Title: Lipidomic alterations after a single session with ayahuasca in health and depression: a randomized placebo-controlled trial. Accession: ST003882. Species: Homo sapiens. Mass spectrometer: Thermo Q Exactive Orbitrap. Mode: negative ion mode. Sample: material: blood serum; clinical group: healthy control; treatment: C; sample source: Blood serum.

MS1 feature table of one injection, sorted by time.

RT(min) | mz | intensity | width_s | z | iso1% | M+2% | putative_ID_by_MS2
13.09 | 168.9141 | 8.3e5 | 32 | - | - | - |
13.12 | 441.2630 | 1.1e7 | 20 | 1 | 27 | 38 |
13.12 | 513.3021 | 1.2e6 | 20 | - | - | - |
13.12 | 483.3099 | 1.1e6 | 29 | - | - | - |
13.12 | 355.0105 | 7.2e5 | 19 | - | - | - |
13.13 | 468.2816 | 6.4e6 | 24 | 1 | 29 | 7 | C21H42NO10-
13.14 | 245.1030 | 9.8e5 | 34 | - | - | - | C11H17O6-
13.14 | 202.9968 | 9.5e5 | 21 | - | - | - |
13.15 | 158.9754 | 2.1e6 | 88 | - | - | - |
13.15 | 514.3043 | 5.1e5 | 19 | - | - | - |
13.15 | 198.9755 | 4.8e5 | 17 | - | - | - |
13.17 | 353.0136 | 1.2e6 | 24 | 1 | 22 | - |
13.17 | 159.0662 | 1.2e6 | 87 | - | - | - |
13.17 | 519.2790 | 1.1e6 | 19 | - | - | - |
13.18 | 269.0884 | 1.3e6 | 84 | - | - | - |
13.18 | 137.0274 | 6.6e5 | 21 | - | - | - |
13.18 | 515.2998 | 5.0e5 | 19 | - | - | - |
13.19 | 119.9470 | 2.9e6 | 27 | - | - | - |
13.19 | 115.9207 | 1.5e6 | 101 | - | - | - |
13.19 | 173.0454 | 1.0e6 | 74 | - | - | - |
13.19 | 280.9793 | 6.7e5 | 16 | - | - | - |
13.19 | 359.9392 | 5.6e5 | 9 | - | - | - |
13.20 | 219.9774 | 3.6e6 | 58 | - | - | - |
13.20 | 116.9725 | 3.2e6 | 24 | - | - | - |
13.20 | 362.9818 | 9.8e5 | 13 | - | - | - |
13.21 | 229.1079 | 7.2e5 | 108 | - | - | - |
13.23 | 143.9913 | 2.7e6 | 21 | - | - | - |
13.23 | 118.9695 | 1.1e6 | 18 | - | - | - |
13.23 | 493.3385 | 5.5e5 | 20 | - | - | - |
13.25 | 465.3072 | 2.0e7 | 26 | 1 | 30 | 6 |
13.25 | 223.0199 | 4.6e6 | 18 | - | - | - |
13.25 | 356.9647 | 2.1e6 | 21 | - | - | - |
13.25 | 157.0505 | 1.8e6 | 15 | - | - | - |
13.25 | 227.0530 | 7.4e5 | 14 | - | - | - |
13.25 | 141.0226 | 5.9e5 | 24 | - | - | - |
13.25 | 390.0007 | 4.7e5 | 12 | - | - | - |
13.26 | 145.0506 | 3.6e6 | 18 | 1 | 8 | - |
13.26 | 438.9675 | 1.4e6 | 16 | - | - | - |
13.26 | 469.0292 | 7.5e5 | 13 | - | - | - |
13.26 | 405.2861 | 6.9e5 | 18 | - | - | - |
13.26 | 520.9705 | 6.7e5 | 14 | - | - | - |
13.26 | 143.0349 | 6.5e5 | 17 | - | - | - |
13.27 | 387.0261 | 2.4e6 | 13 | 1 | 14 | - |
13.27 | 121.9440 | 8.8e5 | 31 | - | - | - |
13.27 | 358.9617 | 8.0e5 | 19 | - | - | - |
13.28 | 305.0231 | 4.4e6 | 17 | 1 | 11 | - |
13.28 | 465.9865 | 7.1e5 | 14 | - | - | - |
13.28 | 230.0280 | 6.5e5 | 11 | - | - | - |
13.30 | 141.0169 | 7.6e7 | 41 | 1 | 4 | 1 |
13.30 | 383.9836 | 1.2e6 | 21 | - | - | - |
13.30 | 464.0154 | 7.5e5 | 18 | - | - | - |
13.30 | 239.0535 | 4.9e5 | 11 | - | - | - |
13.30 | 318.9951 | 4.8e5 | 16 | - | - | - |
13.30 | 440.9647 | 4.8e5 | 15 | - | - | - |
13.31 | 627.0186 | 9.9e5 | 13 | - | - | - |
13.32 | 194.9556 | 2.3e6 | 34 | - | - | - |
13.33 | 381.0091 | 1.1e7 | 23 | 1 | 12 | 4 |
13.33 | 463.0124 | 5.2e6 | 20 | - | - | - |
13.33 | 545.0153 | 2.0e6 | 16 | - | - | - |
13.33 | 301.9805 | 1.2e6 | 27 | - | - | - |
13.33 | 530.9997 | 6.3e5 | 15 | - | - | - |
13.33 | 818.5911 | 5.1e5 | 18 | 1 | 59 | - |
13.34 | 274.9618 | 2.0e6 | 27 | - | - | - |
13.34 | 451.2917 | 1.4e6 | 17 | - | - | - |
13.34 | 291.0075 | 6.0e5 | 12 | - | - | - |
13.34 | 574.9668 | 5.9e5 | 13 | - | - | - |
13.34 | 596.9570 | 5.2e5 | 15 | - | - | - |
13.34 | 558.9878 | 4.8e5 | 16 | - | - | - |
13.34 | 178.9782 | 4.8e5 | 22 | - | - | - |
13.36 | 400.9983 | 1.1e6 | 16 | - | - | - |
13.36 | 232.9244 | 6.1e5 | 14 | - | - | - |
13.36 | 276.9586 | 6.1e5 | 27 | - | - | - |
13.36 | 541.9728 | 5.3e5 | 17 | - | - | - |
13.37 | 775.6131 | 3.1e6 | 4 | - | - | - |
13.37 | 539.3447 | 5.6e5 | 4 | - | - | - |
13.38 | 192.9585 | 7.2e6 | 32 | 1 | 5 | - |
13.38 | 366.9934 | 2.3e6 | 14 | - | - | - |
13.38 | 448.9965 | 1.3e6 | 14 | - | - | - |
13.38 | 447.0348 | 7.7e5 | 24 | - | - | - |
13.39 | 127.0012 | 3.4e6 | 16 | - | - | - |
13.39 | 334.9701 | 7.0e5 | 12 | - | - | - |
13.41 | 442.9796 | 2.0e6 | 11 | - | - | - |
13.41 | 352.9289 | 1.3e6 | 14 | - | - | - |
13.41 | 703.0048 | 8.0e5 | 18 | 1 | 31 | - |
13.41 | 434.9320 | 5.4e5 | 14 | - | - | - |
13.42 | 202.9874 | 1.1e7 | 22 | - | - | - |
13.42 | 284.9905 | 3.5e6 | 12 | 1 | 9 | - |
13.42 | 476.9843 | 1.9e6 | 13 | 1 | 30 | 34 |
13.42 | 524.9825 | 1.8e6 | 11 | - | - | - |
13.42 | 254.9486 | 1.2e6 | 11 | - | - | - |
13.42 | 432.9506 | 1.1e6 | 18 | - | - | - |
13.42 | 284.0299 | 9.6e5 | 24 | - | - | - |
13.42 | 459.9700 | 7.3e5 | 19 | - | - | - |
13.42 | 394.9812 | 7.2e5 | 9 | 1 | 32 | - |
13.42 | 650.9519 | 5.8e5 | 8 | - | - | - |
13.43 | 360.9765 | 2.9e6 | 12 | 1 | 9 | - |
13.43 | 176.9810 | 1.2e6 | 43 | - | - | - |
13.43 | 344.9989 | 1.1e6 | 12 | 1 | 18 | - |
13.43 | 606.9858 | 1.0e6 | 12 | - | - | - |
13.43 | 514.9542 | 7.1e5 | 19 | - | - | - |
13.43 | 269.0130 | 6.2e5 | 13 | - | - | - |
13.43 | 352.9445 | 5.7e5 | 13 | - | - | - |
13.43 | 672.9346 | 5.5e5 | 9 | - | - | - |
13.43 | 216.9879 | 5.0e5 | 21 | - | - | - |
13.44 | 568.9481 | 1.3e6 | 10 | 1 | 24 | - |
13.44 | 377.9665 | 9.5e5 | 15 | - | - | - |
13.44 | 600.9689 | 7.1e5 | 10 | - | - | - |
13.44 | 203.9826 | 5.0e5 | 18 | - | - | - |
13.45 | 538.9983 | 6.5e6 | 16 | 1 | 18 | 4 |
13.45 | 283.0286 | 6.0e6 | 25 | - | - | - |
13.45 | 236.9922 | 2.8e6 | 19 | 1 | 20 | - |
13.45 | 203.9907 | 6.5e5 | 15 | - | - | - |
13.45 | 428.9150 | 6.5e5 | 9 | - | - | - |
13.45 | 270.9261 | 6.5e5 | 10 | - | - | - |
13.45 | 501.0260 | 6.4e5 | 9 | - | - | - |
13.45 | 656.9548 | 5.7e5 | 12 | 1 | 48 | - |
13.47 | 456.9954 | 1.5e7 | 16 | 1 | 14 | 3 |
13.47 | 614.9844 | 5.4e6 | 14 | 1 | 20 | - |
13.47 | 621.0013 | 2.4e6 | 16 | 1 | 21 | - |
13.47 | 187.0098 | 1.9e6 | 18 | 1 | 16 | - |
13.47 | 350.9476 | 1.7e6 | 18 | - | - | - |
13.47 | 365.0314 | 1.6e6 | 20 | 1 | 21 | - |
13.47 | 540.3211 | 1.5e6 | 3 | 1 | 33 | - |
13.47 | 778.5873 | 1.4e6 | 4 | 1 | 58 | - |
13.47 | 775.6127 | 1.3e6 | 3 | - | - | - |
13.47 | 285.0260 | 9.2e5 | 17 | - | - | - |
13.47 | 686.5683 | 8.6e5 | 5 | - | - | - |
13.47 | 681.0097 | 7.6e5 | 9 | 1 | 38 | - |
13.47 | 600.0089 | 6.3e5 | 10 | - | - | - |
13.47 | 605.0237 | 6.3e5 | 10 | - | - | - |
13.47 | 554.9718 | 5.5e5 | 13 | - | - | - |
13.47 | 314.9801 | 5.3e5 | 18 | - | - | - |
13.47 | 682.9722 | 5.0e5 | 8 | - | - | - |
13.47 | 443.0152 | 4.9e5 | 17 | - | - | - |
13.48 | 299.0060 | 3.2e7 | 28 | 1 | 8 | - |
13.48 | 220.9958 | 5.4e6 | 27 | - | - | - |
13.48 | 396.9828 | 7.3e5 | 15 | - | - | - |
13.48 | 224.9928 | 5.0e5 | 23 | - | - | - |
13.48 | 830.9209 | 5.0e5 | 9 | - | - | - |
13.49 | 217.0029 | 2.3e8 | 27 | 1 | 7 | 1 |
13.49 | 201.0255 | 4.1e7 | 25 | 1 | 10 | 14 |
13.49 | 374.9920 | 3.9e7 | 17 | 1 | 12 | 2 |
13.49 | 359.0146 | 1.3e7 | 15 | 1 | 21 | 13 |
13.49 | 696.9877 | 2.7e6 | 12 | 1 | 24 | - |
13.49 | 378.9849 | 1.7e6 | 17 | - | - | - |
13.49 | 302.9989 | 1.0e6 | 18 | - | - | - |
13.49 | 460.9882 | 9.2e5 | 11 | - | - | - |
13.49 | 778.9908 | 8.5e5 | 14 | - | - | - |
13.49 | 379.0035 | 6.9e5 | 8 | 1 | 37 | - |
13.49 | 814.9438 | 4.9e5 | 8 | - | - | - |
13.50 | 441.0176 | 3.8e6 | 14 | 1 | 23 | - |
13.50 | 517.0037 | 3.2e6 | 12 | 1 | 29 | 15 |
13.50 | 599.0070 | 1.8e6 | 10 | - | - | - |
13.50 | 523.0208 | 1.5e6 | 15 | - | - | - |
13.50 | 690.9705 | 1.4e6 | 11 | 1 | 17 | - |
13.50 | 343.0370 | 1.4e6 | 15 | 1 | 28 | 21 |
13.50 | 574.9521 | 7.8e5 | 9 | - | - | - |
13.50 | 674.9928 | 5.6e5 | 12 | - | - | - |
13.51 | 532.9813 | 6.4e6 | 15 | 1 | 17 | 4 |
13.51 | 217.0139 | 1.5e6 | 30 | - | - | - |
13.51 | 216.9942 | 1.4e6 | 21 | - | - | - |
13.53 | 218.9990 | 1.5e6 | 24 | - | - | - |
13.53 | 772.9735 | 1.1e6 | 13 | 1 | 26 | - |
13.53 | 217.0857 | 5.8e5 | 6 | - | - | - |
13.53 | 854.9765 | 5.0e5 | 15 | - | - | - |
13.54 | 216.9888 | 6.4e5 | 17 | - | - | - |
13.54 | 756.9958 | 5.5e5 | 14 | 1 | 43 | - |
13.55 | 216.9185 | 6.7e5 | 12 | - | - | - |
13.58 | 217.0888 | 5.7e5 | 15 | - | - | - |
13.59 | 217.0117 | 1.1e6 | 27 | - | - | - |
13.67 | 134.8650 | 6.1e5 | 14 | - | - | - |
13.71 | 132.8678 | 9.8e5 | 13 | - | - | - |
13.72 | 123.9020 | 6.1e5 | 17 | - | - | - |
13.77 | 194.9280 | 9.4e5 | 5 | - | - | - |
13.77 | 276.9312 | 8.4e5 | 6 | - | - | - |
13.77 | 254.9492 | 8.2e5 | 6 | - | - | - |
13.78 | 200.9450 | 5.7e5 | 7 | - | - | - |
13.82 | 146.9659 | 1.5e7 | 13 | - | - | - |
